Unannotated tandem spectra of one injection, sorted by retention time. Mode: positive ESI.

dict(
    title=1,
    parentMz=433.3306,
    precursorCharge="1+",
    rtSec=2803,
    peak_list={85.0929: 28, 99.0355: 18, 127.0177: 57, 141.0680: 60, 148.9321: 16, 208.9872: 3, 210.8299: 4, 275.0040: 98, 288.9913: 100, 293.1130: 27, 307.0931: 24, 318.9100: 6, 320.8737: 50, 321.8523: 3, 322.8485: 35, 323.8584: 4, 345.0541: 4, 370.1657: 3, 415.2787: 11, 416.2568: 6, 417.1609: 2, 424.8283: 3}
)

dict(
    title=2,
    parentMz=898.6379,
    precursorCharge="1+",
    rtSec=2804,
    peak_list={512.2734: 58, 577.5014: 21, 593.4366: 13, 627.6251: 31, 637.6239: 16, 638.6237: 11, 639.3639: 13, 642.3621: 17, 649.6564: 13, 699.8179: 18, 704.5645: 26, 708.0635: 12, 713.8593: 36, 752.5419: 22, 753.5824: 13, 757.7260: 14, 758.6483: 15, 786.7496: 14, 811.4426: 25, 817.6332: 13, 838.0957: 12, 840.0154: 13, 840.7096: 20, 855.8878: 22, 862.5289: 11, 866.6951: 18, 880.7009: 100, 881.7401: 26}
)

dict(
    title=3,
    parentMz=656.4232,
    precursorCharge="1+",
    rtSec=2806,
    peak_list={443.1769: 5, 499.2394: 100, 555.3017: 66, 611.3641: 13}
)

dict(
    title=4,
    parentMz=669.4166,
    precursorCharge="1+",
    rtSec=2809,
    peak_list={194.9751: 11, 283.2297: 11, 299.2534: 10, 415.0552: 10, 416.1233: 16, 431.1056: 41, 432.1524: 57, 473.0932: 18, 474.1666: 36, 484.4413: 21, 504.1954: 30, 522.0870: 34, 539.3397: 15, 544.5264: 10, 563.2090: 20, 564.1606: 40, 571.5255: 24, 605.6024: 20, 606.4020: 19, 607.1973: 10, 609.6599: 11, 611.4615: 100, 613.3691: 25, 623.6244: 17, 624.3893: 54, 650.6538: 16, 651.5057: 35, 652.5406: 14}
)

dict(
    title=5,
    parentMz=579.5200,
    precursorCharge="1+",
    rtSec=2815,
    peak_list={123.0427: 9, 135.0847: 10, 136.0711: 7, 137.0694: 8, 149.1207: 8, 150.1521: 7, 151.1225: 8, 163.1318: 5, 165.1446: 7, 166.1209: 5, 221.1613: 6, 222.2215: 6, 239.1406: 47, 240.1721: 46, 241.1875: 15, 247.1939: 14, 248.1838: 24, 249.2163: 7, 265.1878: 75, 266.2204: 100, 267.2091: 39, 321.2552: 14, 322.2241: 20, 323.1978: 15, 504.5673: 13, 505.5670: 25, 523.5610: 6, 561.4879: 8}
)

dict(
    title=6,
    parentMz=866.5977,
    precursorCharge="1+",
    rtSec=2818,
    peak_list={258.0048: 95, 350.3054: 8, 356.1064: 7, 447.1841: 10, 506.8322: 8, 564.1989: 9, 565.3445: 8, 581.1944: 20, 593.5549: 8, 600.4722: 7, 609.5647: 100, 627.5958: 12, 654.1575: 7, 655.2261: 47, 667.6347: 7, 681.5802: 72, 712.8605: 9, 765.6453: 54, 768.7136: 9, 785.7329: 7, 787.4408: 6, 790.7147: 7, 803.3196: 58, 807.7288: 11, 808.5597: 17, 828.5541: 9, 834.4940: 7, 848.7632: 37}
)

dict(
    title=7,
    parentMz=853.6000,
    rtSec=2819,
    peak_list={324.2424: 12, 350.3137: 10, 361.3170: 7, 387.2580: 5, 496.3687: 3, 522.4349: 4, 542.3202: 14, 568.2474: 14, 609.5448: 100, 808.5081: 25}
)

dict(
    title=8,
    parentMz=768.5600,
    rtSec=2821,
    peak_list={95.0858: 2, 184.0730: 21, 239.2369: 4, 313.2733: 10, 551.5020: 100, 627.5266: 3}
)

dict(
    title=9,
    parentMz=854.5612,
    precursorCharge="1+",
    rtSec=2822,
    peak_list={183.9766: 100, 184.9775: 13, 325.3117: 2, 351.3594: 3, 543.3666: 3, 544.3391: 2, 569.3535: 4, 609.5127: 4, 610.5087: 7, 611.5140: 27, 810.4554: 9}
)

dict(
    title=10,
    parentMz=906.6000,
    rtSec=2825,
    peak_list={281.1683: 9, 341.0198: 16, 355.1488: 53, 397.0696: 8, 429.0828: 100, 430.1331: 27, 549.5529: 8, 578.4278: 9, 591.6095: 19, 601.5490: 18, 605.4707: 14, 607.2119: 10, 647.4979: 11, 649.7528: 11, 651.5076: 12, 708.5916: 9, 732.8177: 10, 741.4797: 11, 806.9139: 10, 815.8380: 10, 826.0118: 13, 843.7112: 11, 846.6121: 17, 848.6034: 100, 861.7280: 13, 871.8085: 20, 888.6381: 64, 889.5845: 38}
)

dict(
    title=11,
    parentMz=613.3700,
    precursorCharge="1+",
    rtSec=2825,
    peak_list={443.1776: 2, 444.1802: 11, 445.1835: 13, 499.2402: 6, 500.2429: 47, 501.2463: 100, 556.3052: 4, 557.3086: 17}
)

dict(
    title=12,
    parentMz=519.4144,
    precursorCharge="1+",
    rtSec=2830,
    peak_list={184.0476: 4, 218.0929: 3, 221.2038: 3, 255.2828: 5, 264.2764: 3, 265.2306: 5, 267.2023: 3, 275.3091: 4, 281.0679: 12, 297.1366: 5, 379.2209: 4, 415.0540: 7, 416.0824: 5, 423.5014: 3, 445.3542: 6, 455.3403: 4, 456.3596: 12, 458.5631: 3, 459.4375: 8, 461.4496: 4, 473.4368: 9, 474.3511: 59, 475.2435: 7, 477.6830: 3, 483.4231: 5, 501.3278: 100, 502.3662: 23, 503.1406: 16}
)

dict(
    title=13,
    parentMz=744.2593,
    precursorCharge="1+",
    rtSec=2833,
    peak_list={267.0585: 2, 281.0937: 7, 297.0205: 6, 341.1086: 5, 355.0424: 26, 371.0682: 24, 429.0762: 100, 445.1276: 34, 519.2012: 6, 651.0464: 8, 667.0920: 34, 681.1752: 32, 684.6318: 2}
)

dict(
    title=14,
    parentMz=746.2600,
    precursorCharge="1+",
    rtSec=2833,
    peak_list={184.0326: 10, 282.0456: 4, 282.9879: 5, 297.2251: 4, 299.0205: 6, 341.0745: 3, 342.9460: 3, 355.1359: 9, 356.0845: 8, 357.1122: 8, 371.0712: 6, 372.1242: 6, 373.0504: 12, 429.0178: 33, 430.0072: 19, 431.0879: 55, 445.0527: 17, 446.1313: 8, 447.0916: 18, 521.1980: 4, 575.5571: 100, 653.1967: 11, 668.4884: 8, 669.1879: 38, 683.1642: 34, 686.7372: 3, 728.5321: 7, 729.2313: 4}
)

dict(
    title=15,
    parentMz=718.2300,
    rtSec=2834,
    peak_list={184.0227: 7, 207.0749: 2, 223.1013: 3, 281.0955: 4, 282.3302: 3, 283.1534: 5, 297.1089: 5, 341.0423: 3, 355.1224: 10, 356.0800: 6, 357.1069: 7, 371.1531: 9, 372.1295: 9, 373.1425: 13, 428.4337: 3, 429.1230: 24, 430.0983: 23, 431.1113: 69, 445.1259: 14, 446.1368: 13, 447.1293: 40, 521.2563: 7, 653.2756: 9, 667.3781: 3, 669.0662: 100, 669.7612: 3, 683.2124: 56, 700.3420: 7}
)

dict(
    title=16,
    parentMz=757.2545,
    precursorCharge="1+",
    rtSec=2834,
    peak_list={91.9688: 3, 96.9067: 2, 124.9991: 6, 146.9817: 3, 184.0730: 100, 185.0769: 23, 186.0778: 13, 248.0490: 3, 266.9118: 3, 291.2206: 4, 323.3035: 3, 332.9839: 4, 578.5023: 4, 700.9821: 3, 748.9269: 3}
)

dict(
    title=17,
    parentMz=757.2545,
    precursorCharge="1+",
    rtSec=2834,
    peak_list={183.9754: 100, 185.0660: 27, 186.0230: 9, 325.3333: 3, 460.0888: 3, 549.2963: 3, 550.5630: 4, 573.4089: 9, 574.4968: 8, 578.6538: 3, 579.5260: 3, 615.5596: 3, 631.4531: 3, 646.6173: 3, 658.7501: 5, 659.8146: 4, 669.7429: 3, 693.5751: 3, 696.7194: 4, 697.5400: 41, 698.5431: 39, 699.6948: 3, 700.7917: 6, 701.4403: 9, 711.6733: 5, 712.6875: 6, 738.5868: 11, 739.6201: 20}
)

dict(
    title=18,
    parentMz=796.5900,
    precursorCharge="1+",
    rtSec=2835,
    peak_list={552.5607: 4, 577.5847: 16, 578.6093: 31, 579.5422: 100, 625.5558: 12}
)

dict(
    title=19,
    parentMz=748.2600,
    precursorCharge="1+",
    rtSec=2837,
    peak_list={184.0469: 40, 357.1526: 33, 358.1280: 13, 359.1162: 17, 371.2318: 15, 372.3151: 16, 373.2090: 25, 374.1806: 22, 375.1372: 11, 429.1972: 18, 430.1853: 35, 431.0877: 100, 432.2116: 48, 433.0891: 83, 446.2278: 18, 447.1667: 37, 448.1246: 22, 449.2106: 47, 496.4638: 14, 523.2382: 10, 576.6644: 21, 577.7025: 27, 649.5464: 17, 655.2229: 12, 669.9409: 17, 671.2004: 92, 685.1887: 84, 730.6516: 28}
)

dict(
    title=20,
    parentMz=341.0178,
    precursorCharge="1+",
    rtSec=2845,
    peak_list={97.0886: 15, 109.1019: 12, 111.1368: 12, 123.1381: 20, 135.1783: 4, 137.1533: 11, 139.0543: 4, 149.0396: 3, 153.1360: 4, 201.2325: 4, 207.2051: 4, 239.1621: 6, 243.2378: 5, 249.2669: 7, 263.1045: 3, 265.2339: 6, 267.2454: 41, 278.2551: 4, 281.2284: 14, 285.2604: 100, 295.2801: 12, 296.0521: 8, 299.3117: 6, 305.2431: 6, 322.2745: 16, 323.1862: 32, 324.9464: 96, 326.0393: 24}
)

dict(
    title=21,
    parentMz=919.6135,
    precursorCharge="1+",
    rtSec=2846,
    peak_list={219.1572: 12, 362.2271: 4, 564.3250: 7, 579.3497: 10, 624.4089: 100, 743.5220: 2, 783.5596: 2, 787.5226: 3, 799.5640: 12, 901.6169: 6}
)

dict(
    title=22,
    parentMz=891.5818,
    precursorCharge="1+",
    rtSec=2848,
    peak_list={203.0984: 13, 219.1730: 100, 285.2575: 14, 422.3682: 12, 539.3569: 12, 564.3886: 21, 576.3657: 18, 603.7076: 16, 627.6279: 15, 628.6370: 12, 629.6749: 13, 630.7133: 21, 631.7177: 20, 632.4431: 23, 648.4393: 30, 706.6084: 51, 719.5541: 18, 743.4014: 12, 799.5991: 66, 808.0704: 13, 814.7192: 25, 815.6895: 12, 828.6188: 20, 833.7479: 29, 849.7589: 15, 859.7089: 12, 873.3987: 50, 874.5800: 27}
)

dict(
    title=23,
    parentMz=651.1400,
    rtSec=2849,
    peak_list={141.0013: 7, 143.0734: 7, 157.0148: 8, 159.0457: 7, 169.0597: 12, 185.0958: 9, 199.1492: 11, 201.1391: 10, 207.0532: 6, 213.1322: 8, 221.0727: 9, 225.1778: 8, 239.1908: 10, 241.1704: 10, 267.2050: 12, 311.2301: 8, 341.2816: 99, 355.0853: 15, 367.2324: 11, 429.1315: 8, 489.2881: 7, 593.4092: 17, 594.3204: 100, 595.3210: 64, 605.4861: 8, 606.4561: 10, 632.5402: 28, 633.6018: 28}
)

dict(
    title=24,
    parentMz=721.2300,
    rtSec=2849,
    peak_list={184.0038: 100, 185.0150: 19, 185.9967: 5, 358.0459: 3, 373.0764: 2, 374.1090: 2, 431.1153: 7, 432.0848: 8, 433.0571: 4, 434.1311: 4, 447.2179: 2, 448.0746: 4, 450.1683: 3, 672.0481: 22, 686.2605: 14, 702.6165: 18, 703.5909: 10}
)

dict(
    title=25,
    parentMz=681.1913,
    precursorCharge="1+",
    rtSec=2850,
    peak_list={162.9945: 11, 207.0257: 7, 237.0982: 100, 311.1162: 12, 355.1364: 3, 385.1173: 10, 429.1094: 3, 459.1569: 9, 624.5214: 3, 625.4423: 3, 662.4907: 33, 663.5198: 15}
)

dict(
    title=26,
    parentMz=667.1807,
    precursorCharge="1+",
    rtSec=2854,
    peak_list={93.9691: 5, 98.9863: 6, 111.0370: 4, 111.1161: 5, 145.0372: 5, 146.9828: 5, 184.0737: 20, 195.0368: 7, 221.9827: 4, 238.9459: 5, 311.2942: 23, 405.7121: 6, 409.0245: 5, 415.9877: 5, 434.1649: 8, 509.1839: 9, 510.1886: 26, 543.4415: 7, 566.2516: 8, 595.0724: 6, 621.3037: 9, 622.3127: 100, 627.5039: 7}
)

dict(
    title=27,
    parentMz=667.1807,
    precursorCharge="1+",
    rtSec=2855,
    peak_list={311.2915: 4, 429.0899: 3, 543.5247: 5, 585.5709: 2, 586.6310: 3, 603.0469: 2, 603.6572: 6, 604.5670: 7, 607.5464: 3, 609.3390: 2, 611.3490: 2, 621.4020: 18, 622.3297: 100, 623.4167: 3, 632.4148: 2, 648.7252: 6, 649.5594: 15, 650.5417: 2}
)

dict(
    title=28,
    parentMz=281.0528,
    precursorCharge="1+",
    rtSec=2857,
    peak_list={109.0541: 4, 113.1000: 2, 123.0704: 10, 137.1064: 2, 139.0599: 3, 167.2132: 4, 169.1441: 6, 171.1249: 3, 179.0576: 4, 195.9141: 2, 197.1367: 2, 203.1046: 3, 206.1092: 4, 207.1989: 8, 211.1070: 4, 217.2750: 2, 221.0485: 15, 223.1330: 10, 224.1475: 4, 235.2642: 19, 239.2346: 5, 245.2027: 24, 246.1891: 4, 253.3069: 4, 263.1506: 100, 264.2393: 14}
)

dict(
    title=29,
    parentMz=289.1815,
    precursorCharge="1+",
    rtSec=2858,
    peak_list={95.0331: 7, 106.0294: 19, 107.1067: 8, 114.0610: 4, 151.0491: 7, 158.0135: 3, 159.1024: 10, 165.0846: 6, 171.1743: 4, 177.1062: 4, 188.9488: 3, 193.1351: 5, 199.1226: 5, 205.1244: 5, 213.1010: 9, 215.0018: 41, 217.0405: 24, 225.0462: 6, 226.1421: 7, 229.1033: 6, 230.1178: 4, 231.2427: 4, 233.0519: 9, 243.1135: 4, 248.1288: 5, 257.1723: 100, 271.1689: 63, 272.1464: 14}
)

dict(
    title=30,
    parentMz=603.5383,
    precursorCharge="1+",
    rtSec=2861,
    peak_list={135.0061: 10, 137.1685: 4, 149.0710: 8, 151.0542: 6, 163.1283: 8, 165.1142: 4, 175.1369: 6, 177.1165: 5, 221.1295: 5, 245.2444: 7, 247.1435: 21, 249.1203: 6, 263.1616: 29, 265.1866: 100, 267.2802: 13, 301.1842: 10, 302.1673: 7, 319.2859: 31, 321.2452: 28, 323.2720: 5, 347.2858: 5, 511.6245: 4, 529.4803: 21, 545.3660: 12, 547.5939: 9, 558.4813: 4, 585.3951: 26, 586.2556: 4}
)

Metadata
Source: Mus musculus
Mass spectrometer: LTQ Orbitrap Velos
Study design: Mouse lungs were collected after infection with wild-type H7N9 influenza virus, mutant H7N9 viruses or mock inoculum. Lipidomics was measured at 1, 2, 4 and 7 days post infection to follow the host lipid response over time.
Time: 1 days
Method: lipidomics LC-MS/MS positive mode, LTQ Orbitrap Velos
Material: lung
Study: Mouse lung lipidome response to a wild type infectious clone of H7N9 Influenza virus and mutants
